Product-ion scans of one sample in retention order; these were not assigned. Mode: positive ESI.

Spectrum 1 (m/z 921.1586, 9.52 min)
87.0418	33
99.0793	36
101.0964	24
115.0751	45
117.0908	100
157.1243	33
175.1309	93
186.1210	25
215.1466	58
233.1761	58
244.1648	74
273.1890	73
302.2069	29
331.2267	28
389.2520	31
447.2928	46
505.3325	47
563.3782	24
621.4186	31
677.9703	31
679.4615	58
737.5034	29
789.9880	28
853.5861	35
917.1246	38
917.6184	39
918.9700	50
919.3070	29

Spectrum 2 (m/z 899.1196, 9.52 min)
87.0423	86
99.0786	11
145.0853	9
175.1369	8
203.1285	19
229.1477	10
621.4164	10
795.5480	10
815.5712	10
823.5163	9
841.5343	14
841.5806	15
842.2433	10
842.5826	11
850.5727	9
855.5981	8
878.5996	32
879.1052	41
879.5959	15
880.1076	9
894.5949	9
895.1179	8
895.6287	14
895.7000	17
896.6547	31
897.1201	11
897.1526	14
899.1234	100

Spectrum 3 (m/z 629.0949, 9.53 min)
81.0306	6
99.0806	2
117.0889	5
175.1277	3
186.1226	5
215.1452	4
233.1769	2
244.1650	4
247.8300	3
267.1774	3
273.1884	2
286.8573	3
291.2159	2
305.8723	3
306.2114	3
325.2177	2
389.2500	3
438.2866	3
438.7847	3
447.3023	4
503.3151	2
505.3401	2
621.4171	3
625.5043	18
626.5014	16
627.4514	2
627.5133	2
629.0964	100

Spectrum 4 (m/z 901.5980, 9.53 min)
81.0293	3
87.0425	21
88.0472	2
99.0788	2
115.0738	3
117.0886	2
145.0865	2
197.1154	2
233.1717	2
591.3638	2
621.4149	2
737.5091	2
841.9048	2
842.2570	3
842.5740	2
849.5760	3
850.0643	2
878.5960	10
879.0933	9
879.5951	5
897.6542	2
898.9437	3
899.1187	21
899.2845	4
899.6252	18
899.7430	2
899.9510	2
901.6000	100

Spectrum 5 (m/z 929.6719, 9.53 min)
99.0797	16
115.0736	8
117.0904	19
157.1031	8
157.1213	13
175.1313	13
233.1716	11
313.1967	8
389.2495	17
448.3023	13
505.3400	26
506.3393	11
563.3755	26
621.4176	25
622.4147	13
679.4669	26
737.5029	13
795.5435	14
796.5453	10
853.5679	18
854.5864	9
911.6182	13
920.6470	13
926.6835	9
927.1957	11
927.6597	12
928.1562	17
929.6695	100

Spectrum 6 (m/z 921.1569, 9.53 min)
81.0308	17
87.0421	18
99.0787	35
101.0939	20
115.0742	17
117.0904	100
157.1209	19
175.1323	63
215.1450	31
233.1741	32
244.1650	33
273.1889	62
302.2050	41
302.7090	17
331.2307	25
389.2556	28
447.2922	26
505.3388	36
563.3780	33
621.4117	27
679.4592	25
737.5031	26
738.5087	19
789.9844	24
795.5479	26
853.5811	22
917.1132	35
917.6313	23

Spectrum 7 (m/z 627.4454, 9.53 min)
81.0302	7
99.0803	8
115.0745	6
117.0899	8
175.1323	5
185.1153	6
186.1226	11
215.1431	11
233.1729	9
244.1650	8
247.8312	15
267.1768	7
273.1862	9
302.2068	4
325.2186	6
380.2520	4
389.2482	8
438.2974	5
447.2891	8
505.3345	7
563.3800	7
612.4046	4
621.4238	9
622.4213	4
625.4294	8
625.5033	100

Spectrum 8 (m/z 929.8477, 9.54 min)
99.0970	5
101.1151	6
115.0957	6
117.1123	8
175.1634	15
233.2177	4
244.2127	4
255.2068	6
273.2394	6
302.2655	4
389.3282	4
447.3830	8
505.4299	11
563.4800	12
621.5322	17
679.5881	12
737.6436	11
795.6992	10
796.7023	7
853.7531	10
911.8015	4
921.3369	5
926.8604	9
927.3657	12
927.8113	4
927.8690	7
928.3275	9
929.8465	100

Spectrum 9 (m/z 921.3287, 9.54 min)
81.0443	24
99.0979	34
101.1148	47
117.1119	100
157.1529	30
175.1663	61
186.1589	34
215.1878	57
233.2178	30
244.2141	48
264.2275	22
273.2382	46
291.2751	26
302.2680	44
302.7650	29
331.2910	43
360.3198	22
447.3777	30
505.4369	40
563.5016	37
621.5380	48
678.1076	25
679.5848	45
737.6411	47
795.6925	39
911.8035	24
916.7900	35
917.2993	46

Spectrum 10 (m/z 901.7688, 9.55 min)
81.0456	3
87.0593	20
88.0620	2
99.0978	3
117.1140	3
175.1675	3
203.1660	6
233.2154	2
284.7567	2
360.3186	2
417.3296	2
429.3586	3
766.6642	2
841.7368	2
842.0948	2
842.4105	3
842.7367	2
856.2749	2
878.7617	13
879.2721	8
879.7670	5
898.8453	2
899.2926	23
899.4470	2
899.5456	2
899.7932	30
899.8803	2
901.7707	100

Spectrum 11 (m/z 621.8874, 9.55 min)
81.0451	24
87.0603	19
99.1000	22
117.1118	83
175.1653	34
186.1579	27
227.2442	37
233.2176	42
247.8800	31
248.2122	33
262.3028	21
273.2412	19
273.7414	18
286.9088	21
305.9265	40
313.2575	26
331.2930	20
351.2944	18
389.3233	42
409.3440	38
445.3644	21
447.3779	34
467.4015	31
496.4210	20
505.4326	49
563.4819	22
619.4832	100
619.5682	48

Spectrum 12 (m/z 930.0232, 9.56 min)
99.1157	5
115.1202	4
117.1351	16
157.1809	7
175.1967	7
255.2530	5
389.4037	8
447.4611	9
505.5265	12
563.5911	12
564.5912	4
621.6563	11
622.6566	7
679.7148	7
680.7150	5
737.7845	11
738.7869	6
795.8525	14
853.9111	11
911.9761	8
912.9790	5
920.9952	7
927.0447	8
927.5463	8
927.9857	5
928.0381	7
928.5048	9
930.0219	100

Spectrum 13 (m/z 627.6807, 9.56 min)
81.0601	9
99.1149	10
117.1340	17
157.1612	7
175.1985	5
186.1930	6
215.2256	7
233.2623	11
244.2583	8
244.7619	9
247.9240	14
267.2773	16
273.2874	6
302.3257	6
317.2927	17
325.3416	6
325.6790	6
331.3368	5
345.0336	5
389.4000	9
409.4191	7
447.4572	7
496.5172	6
505.5178	9
563.5837	7
621.6528	10
622.0128	5
625.7379	100

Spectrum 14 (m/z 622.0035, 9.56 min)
81.0599	78
99.1169	40
115.1200	31
117.1340	94
157.1763	31
175.1977	66
186.1939	79
215.2269	50
227.2869	52
233.2650	26
247.9261	76
248.2551	39
267.2835	28
273.2920	41
331.3395	31
344.6968	31
371.3791	38
389.3959	82
409.4223	80
409.9275	25
438.4553	61
445.4496	27
447.4618	64
467.4866	62
505.5300	43
563.5838	25
619.6070	100
619.6746	63

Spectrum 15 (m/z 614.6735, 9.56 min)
87.0762	20
99.1178	25
108.1263	16
115.1134	14
117.1338	100
137.1562	14
157.1803	14
175.1976	61
186.1950	32
195.2240	26
195.8797	20
214.2178	11
215.2280	14
233.2601	35
244.2553	13
273.2961	11
291.3311	19
319.3083	17
360.3884	17
447.4652	23
505.5275	17
563.5876	16
611.5797	17
611.6398	26
611.7202	41
612.1292	18
612.6424	14
612.7162	17

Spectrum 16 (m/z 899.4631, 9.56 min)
81.0608	13
87.0754	39
99.1173	13
115.1137	6
203.2005	9
227.2814	6
229.2346	7
417.4008	6
768.8206	6
841.8968	16
842.2358	22
842.5794	15
855.9412	8
878.9318	38
879.4343	20
879.9354	28
880.4409	7
880.4700	6
895.0036	7
895.0417	16
895.4517	15
895.5099	6
896.0353	28
896.9606	8
897.0472	14
897.4756	14
897.9481	9
899.4639	100

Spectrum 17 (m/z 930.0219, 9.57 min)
99.1162	6
117.1350	11
175.2000	8
186.1953	7
233.2636	5
313.3183	5
389.3960	8
447.4664	11
448.4646	4
505.5297	14
563.5867	18
564.5906	5
621.6541	10
622.6567	4
679.7173	17
680.7339	7
737.7817	14
738.7854	7
795.8452	14
796.8447	8
853.9044	8
854.8997	6
911.9705	6
927.0439	8
927.5446	9
928.0184	4
928.0584	5
930.0227	100

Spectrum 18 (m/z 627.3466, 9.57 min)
117.1329	7
175.1956	5
186.1929	8
215.2285	12
244.7658	5
247.9211	8
248.2559	8
267.2812	19
273.2913	7
302.3224	5
305.9873	5
317.2938	13
331.3333	6
344.6939	5
380.3956	6
389.3978	6
409.4250	5
438.4563	12
447.4610	15
467.4944	5
505.5263	8
563.5837	11
621.6548	14
622.6672	7
625.6345	5
625.7394	100
627.3494	7

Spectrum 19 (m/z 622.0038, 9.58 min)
81.0595	34
87.0753	26
115.1185	32
117.1326	88
175.1954	51
186.1940	36
227.2861	53
244.2574	48
247.9233	57
248.2630	30
267.2776	40
273.2921	50
302.3302	21
305.9845	22
351.3599	22
380.3933	36
389.3940	47
409.4220	34
409.9280	28
438.9547	20
447.4619	100
467.4847	37
496.5205	24
505.5242	34
563.5845	21
619.3146	28
619.6053	89
619.6832	51

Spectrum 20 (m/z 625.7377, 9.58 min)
81.0609	14
99.1159	8
117.1332	19
175.1974	18
186.1958	9
215.2273	13
233.2581	9
244.2603	14
247.9244	9
248.2607	9
267.2750	8
302.3237	10
313.3179	14
325.3562	10
351.8588	8
389.3980	24
409.4293	10
409.9254	9
438.4584	11
438.9565	11
447.4630	20
467.4862	8
505.5303	16
525.5544	8
563.5938	14
621.6573	20
622.6617	9
625.7375	100

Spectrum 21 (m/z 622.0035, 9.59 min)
81.0609	58
99.1181	29
117.1350	63
157.1803	22
175.2000	49
186.1948	45
215.2267	34
227.2857	43
233.2631	42
244.2592	49
247.9219	100
248.2565	33
267.2771	43
273.2900	47
305.9880	42
313.3157	28
331.3366	26
380.3936	23
389.3968	45
409.4241	31
438.4563	38
447.4633	54
467.4846	53
497.0176	23
505.5239	23
563.5877	40
619.6041	74
619.6682	43

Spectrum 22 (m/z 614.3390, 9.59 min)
81.0614	18
87.0761	52
99.1156	39
101.1332	15
108.1256	100
115.1193	33
117.1339	48
137.1568	41
166.1882	20
175.1989	51
186.1915	29
195.2233	41
195.8784	20
215.2300	69
233.2622	42
234.9232	17
271.2932	14
273.2871	30
329.3325	21
389.4052	21
427.4650	16
447.4691	21
505.5222	51
563.5812	19
611.6233	35
611.7679	18
612.1265	33
612.6346	34

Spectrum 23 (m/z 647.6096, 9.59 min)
87.0736	4
97.0977	2
117.1374	3
166.1570	2
175.2063	2
227.2894	6
228.2866	2
229.2891	2
231.2429	2
243.2339	2
262.3194	2
309.3254	2
335.2940	2
337.2330	100
338.2383	13
359.3576	2
365.3029	2
387.4066	2
455.4326	2
588.7873	2
628.8326	2
629.3698	2
629.6813	2
644.0187	2
644.6932	3
645.6203	3
645.7393	8
647.6064	34

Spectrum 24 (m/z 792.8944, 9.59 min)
87.0758	15
101.1091	4
131.0851	4
139.1246	4
149.1538	4
213.1903	5
258.2668	4
264.7722	4
296.2596	4
315.9912	6
323.2989	4
397.3704	4
405.8701	4
482.4960	5
635.1559	4
679.7533	6
720.9100	6
747.7700	6
749.7708	4
756.0160	4
762.4263	5
789.3676	10
789.8007	11
789.8682	11
790.2074	4
790.8311	6
790.8654	5
792.8918	100

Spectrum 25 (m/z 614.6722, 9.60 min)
81.0609	65
87.0758	24
99.1146	46
108.1252	70
115.1174	31
117.1349	100
137.1566	45
157.1800	18
166.1899	92
175.1970	79
195.2258	22
195.8757	32
206.2162	30
215.2294	43
233.2600	57
235.2509	23
244.2579	22
273.2929	32
291.3228	22
389.4016	41
429.4435	24
447.4569	39
505.5307	30
563.5969	29
611.6210	56
611.7620	21
612.1176	35
612.6417	34

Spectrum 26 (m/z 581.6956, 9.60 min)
81.0608	3
101.1104	3
117.1328	4
140.1221	2
155.1626	2
164.9839	2
166.1618	2
176.1383	3
227.2691	2
233.1720	3
267.0872	3
272.2532	3
279.3335	2
281.3517	5
302.2680	3
309.9595	2
337.2299	5
470.9792	2
513.5159	3
563.7128	4
578.8878	3
579.1260	2
579.5670	4
579.6782	7
579.7448	11
579.8929	2
580.1406	2
581.6945	100

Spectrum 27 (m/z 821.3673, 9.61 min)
81.0597	4
101.1205	5
117.1340	9
159.2029	6
175.1958	5
186.1912	6
206.2182	8
233.2664	5
337.2394	10
387.3846	5
447.4648	5
487.4900	4
604.6354	6
764.4717	11
764.8192	11
765.1473	19
769.3267	5
795.8544	5
797.8582	8
798.3498	8
798.8687	6
803.8763	5
817.8784	9
818.3929	17
818.8863	22
819.3793	16
819.8355	5
821.3660	100

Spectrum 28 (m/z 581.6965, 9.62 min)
87.0759	4
101.1059	6
107.1267	3
123.1111	2
127.1616	3
157.1796	3
175.2003	3
203.2599	4
240.9271	2
279.2963	2
296.3686	3
299.2776	4
310.0341	3
327.2968	2
379.3220	2
405.4512	3
409.2483	3
438.8799	3
491.5688	3
525.7367	4
546.6876	3
560.7827	3
578.5737	3
578.8848	2
579.4995	3
579.6802	4
579.7466	14
581.6967	100

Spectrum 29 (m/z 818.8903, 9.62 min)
81.0617	13
87.0756	10
99.1154	13
101.1056	12
117.1332	18
176.1990	10
216.2435	13
291.3293	19
337.2402	22
497.0300	11
737.8191	10
764.4938	18
764.8198	36
765.1689	26
768.8377	11
797.8502	31
798.3543	16
814.8411	48
815.3523	59
815.8021	18
815.8644	100
815.9334	38
816.2380	11
816.3737	81
816.8728	39
816.9460	21
817.3833	15
818.8830	54

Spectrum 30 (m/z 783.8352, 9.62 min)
87.0758	11
115.1169	5
117.1350	15
157.1799	6
175.2004	8
203.2033	7
320.3618	5
443.4436	6
445.4271	6
496.5124	5
503.4867	6
525.5710	8
554.5894	7
591.6086	5
641.1710	6
693.2369	5
779.8033	10
779.8533	6
780.8535	6
780.9104	9
781.1906	8
781.4910	11
781.7726	5
781.8405	29
781.9323	9
782.1807	9
782.3299	11
783.8305	100

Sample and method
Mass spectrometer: maXis
Run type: blank
Dataset: Danone fermentation study
Keywords: fecal, fermentation, fermented foods
Repository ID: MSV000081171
